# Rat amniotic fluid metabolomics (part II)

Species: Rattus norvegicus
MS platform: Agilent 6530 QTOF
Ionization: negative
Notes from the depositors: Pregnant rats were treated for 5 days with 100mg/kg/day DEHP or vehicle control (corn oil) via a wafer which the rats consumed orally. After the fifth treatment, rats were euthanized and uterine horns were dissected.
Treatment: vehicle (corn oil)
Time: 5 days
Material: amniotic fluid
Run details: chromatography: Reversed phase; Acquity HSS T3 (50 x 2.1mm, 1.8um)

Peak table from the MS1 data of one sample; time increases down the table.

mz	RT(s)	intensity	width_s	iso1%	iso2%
130.878	1465	1.7e3	16	-	-
159.979	1465	1.5e3	5	-	-
127.871	1465	1.1e3	9	-	-
163.928	1466	1.8e3	6	-	-
353.342	1466	1.1e3	4	-	-
199.806	1466	9.9e2	11	-	-
195.812	1466	2.0e3	8	-	-
184.898	1466	1.8e3	13	-	-
284.267	1466	1.4e3	35	-	-
221.901	1466	1.1e3	13	-	-
134.886	1467	3.9e3	3	-	-
203.886	1467	2.4e3	30	-	-
209.834	1467	1.4e3	8	-	-
440.889	1467	1.3e3	18	-	-
191.862	1467	1.8e3	9	-	-
193.857	1467	1.5e3	10	-	-
125.874	1467	1.4e3	14	-	-
174.867	1467	1.2e3	9	-	-
233.860	1467	1.1e3	10	-	-
195.848	1467	1.0e3	10	-	-
205.840	1468	4.8e3	11	-	-
207.837	1468	4.4e3	10	-	-
842.550	1468	2.8e3	4	44	-
197.808	1468	1.8e3	11	-	-
982.537	1468	1.4e3	4	55	-
269.839	1468	1.4e3	7	-	-
832.514	1468	1.3e3	5	58	-
217.865	1468	9.2e2	17	-	-
497.469	1468	3.7e3	4	30	-
920.563	1468	3.2e3	5	58	-
988.551	1468	1.2e3	6	55	-
508.877	1468	9.7e2	19	-	-
838.595	1468	9.6e2	4	-	-
278.913	1469	9.5e2	5	-	-
790.560	1470	1.9e3	6	50	-
740.520	1470	1.2e3	5	54	-
271.837	1470	9.3e2	6	-	-
590.219	1471	4.1e3	4	33	92
596.294	1471	2.2e3	4	37	52
594.209	1471	1.3e3	4	-	-
545.297	1471	1.0e3	3	-	-
140.899	1471	9.8e2	4	-	-
600.246	1471	4.4e3	4	38	66
814.503	1471	3.7e3	4	49	25
586.266	1471	3.3e3	4	35	67
876.475	1471	1.8e3	4	60	-
594.216	1471	1.3e3	4	-	-
473.400	1472	4.6e3	4	31	-
519.406	1472	1.7e3	4	-	-
944.459	1472	1.5e3	5	56	-
882.490	1472	1.4e3	4	59	-
804.473	1472	1.2e3	4	49	36
973.537	1474	1.6e3	5	60	-
694.469	1474	1.0e3	4	-	-
788.976	1475	4.2e3	26	21	-
598.497	1475	3.1e3	6	46	38
905.558	1475	2.2e3	5	-	-
973.548	1475	1.8e3	5	54	-
911.571	1475	1.6e3	6	60	22
211.918	1475	2.9e3	9	-	-
833.555	1475	1.6e3	4	74	42
608.525	1475	1.4e3	5	44	-
892.621	1475	1.0e3	3	-	-
102.937	1476	4.6e3	6	-	-
165.895	1476	2.2e3	29	-	-
126.882	1476	1.5e3	8	-	-
145.032	1476	1.4e3	8	-	-
221.943	1476	1.4e3	8	-	-
901.552	1476	1.3e3	4	-	-
167.834	1476	1.3e3	4	-	-
489.217	1476	1.3e3	5	-	-
180.900	1476	1.3e3	7	-	-
179.054	1476	1.2e3	6	-	-
861.547	1476	1.2e3	5	60	-
155.866	1476	1.2e3	12	-	-
171.831	1476	9.4e2	5	-	-
189.924	1476	9.1e2	4	-	-
774.608	1476	4.1e3	3	-	-
434.237	1476	3.8e3	4	31	-
293.179	1476	3.5e3	4	-	-
172.868	1476	3.2e3	6	11	40
500.297	1476	2.7e3	4	-	-
483.280	1476	2.0e3	3	-	-
562.297	1476	1.7e3	4	30	-
555.269	1476	1.6e3	5	-	-
393.173	1476	1.5e3	4	-	-
180.898	1476	1.4e3	5	-	-
529.276	1476	1.4e3	4	-	-
818.551	1476	1.4e3	4	59	46
512.284	1476	1.4e3	3	-	-
386.237	1476	1.4e3	4	-	-
842.556	1476	1.3e3	6	-	-
762.563	1476	1.3e3	5	68	-
502.276	1476	1.3e3	3	48	-
167.837	1476	1.2e3	4	-	-
858.490	1476	1.2e3	3	-	-
367.229	1476	1.1e3	4	-	-
213.913	1476	1.1e3	9	-	-
894.585	1476	9.7e2	2	-	-
339.202	1476	9.3e2	4	-	-
522.244	1476	9.1e2	4	-	-
162.839	1477	5.2e3	9	-	-
170.871	1477	3.7e3	7	-	-
215.033	1477	2.7e3	5	-	-
164.836	1477	2.3e3	9	-	-
520.244	1477	2.0e3	4	-	-
515.456	1477	2.0e3	4	30	-
501.293	1477	1.8e3	3	-	-
528.267	1477	1.6e3	5	-	-
811.568	1477	1.4e3	4	34	-
484.279	1477	1.4e3	4	-	-
410.237	1477	1.3e3	6	-	-
608.198	1477	1.0e3	5	39	-
225.064	1477	9.7e2	4	-	-
137.896	1477	9.3e2	6	-	-
513.454	1477	4.1e3	3	-	-
670.473	1477	3.4e3	5	53	29
791.508	1477	2.1e3	3	40	-
920.461	1477	2.1e3	4	35	-
169.833	1477	1.6e3	5	-	-
523.485	1477	1.4e3	6	44	-
521.245	1477	1.2e3	3	-	-
171.868	1477	1.1e3	3	-	-
355.158	1477	1.0e3	6	-	-
307.195	1477	9.8e2	4	-	-
367.221	1477	9.5e2	4	-	-
550.185	1478	3.6e3	6	28	-
542.240	1478	3.1e3	6	51	79
560.216	1478	2.2e3	6	32	-
606.201	1478	1.4e3	5	-	-
814.594	1478	1.4e3	2	-	-
841.578	1478	1.0e3	5	-	-
808.608	1478	9.2e2	2	-	-
149.919	1478	1.2e3	18	-	-
189.920	1478	1.1e3	8	-	-
851.628	1479	1.9e3	5	-	-
840.542	1479	1.4e3	4	-	-
898.493	1480	1.3e3	5	-	-
914.534	1480	4.2e3	6	56	19
836.536	1480	3.4e3	5	-	-
904.512	1480	1.7e3	4	-	-
908.523	1481	5.1e3	4	58	18
976.504	1481	4.0e3	6	51	21
982.522	1481	1.7e3	6	59	33
864.509	1481	1.4e3	7	53	-
966.479	1481	1.4e3	5	-	-
838.524	1481	1.3e3	5	45	-
596.526	1481	1.2e3	3	50	-
586.497	1482	1.7e3	3	-	-
348.943	1482	1.5e3	3	35	-
256.236	1482	2.0e3	35	-	-
148.936	1482	1.7e3	5	-	-
367.357	1482	1.2e3	4	-	-
232.916	1483	1.2e3	11	-	-
878.587	1483	1.0e3	8	-	-
227.201	1483	2.8e3	33	-	-
393.155	1483	9.8e2	4	-	-
368.890	1483	9.1e2	22	-	-
352.919	1484	1.7e3	5	-	-
698.912	1484	1.2e3	22	-	-
884.511	1484	9.6e2	5	-	-
363.946	1484	9.4e2	4	-	-
817.527	1485	1.3e3	4	-	-
880.567	1485	1.2e3	4	53	-
878.486	1485	1.1e3	4	-	-
836.560	1485	1.4e3	3	-	-
393.149	1485	1.0e3	16	-	-
946.474	1485	9.5e2	5	64	-
812.582	1486	4.4e3	4	62	19
209.921	1486	1.4e3	22	-	-
174.869	1486	1.3e3	7	-	-
175.958	1486	9.5e2	8	-	-
140.896	1486	9.1e2	9	-	-
182.899	1486	2.4e3	18	-	-
197.808	1486	1.9e3	7	-	-
184.900	1486	1.4e3	3	-	-
801.615	1486	1.3e3	5	-	-
232.920	1486	1.2e3	9	-	-
203.972	1487	2.9e3	33	21	-
362.945	1487	2.6e3	32	-	-
381.261	1487	1.1e3	20	-	-
788.575	1487	1.1e3	3	58	-
431.194	1487	1.0e3	27	-	-
215.870	1487	9.2e2	6	-	-
716.524	1487	3.4e3	5	50	16
428.187	1488	3.3e3	29	-	-
171.948	1488	1.3e3	9	-	-
862.537	1488	3.0e3	7	55	53
391.288	1488	2.3e3	16	-	-
766.540	1488	1.4e3	5	55	-
992.496	1488	1.3e3	6	-	-
724.531	1488	1.1e3	6	46	-
192.928	1489	4.1e3	34	-	-
890.523	1489	1.9e3	6	64	29
930.525	1489	1.8e3	7	45	45
924.512	1489	1.5e3	7	-	-
540.313	1489	1.4e3	4	49	-
788.580	1489	1.0e3	5	-	-
215.957	1489	9.5e2	30	-	-
940.551	1489	4.6e3	6	51	22
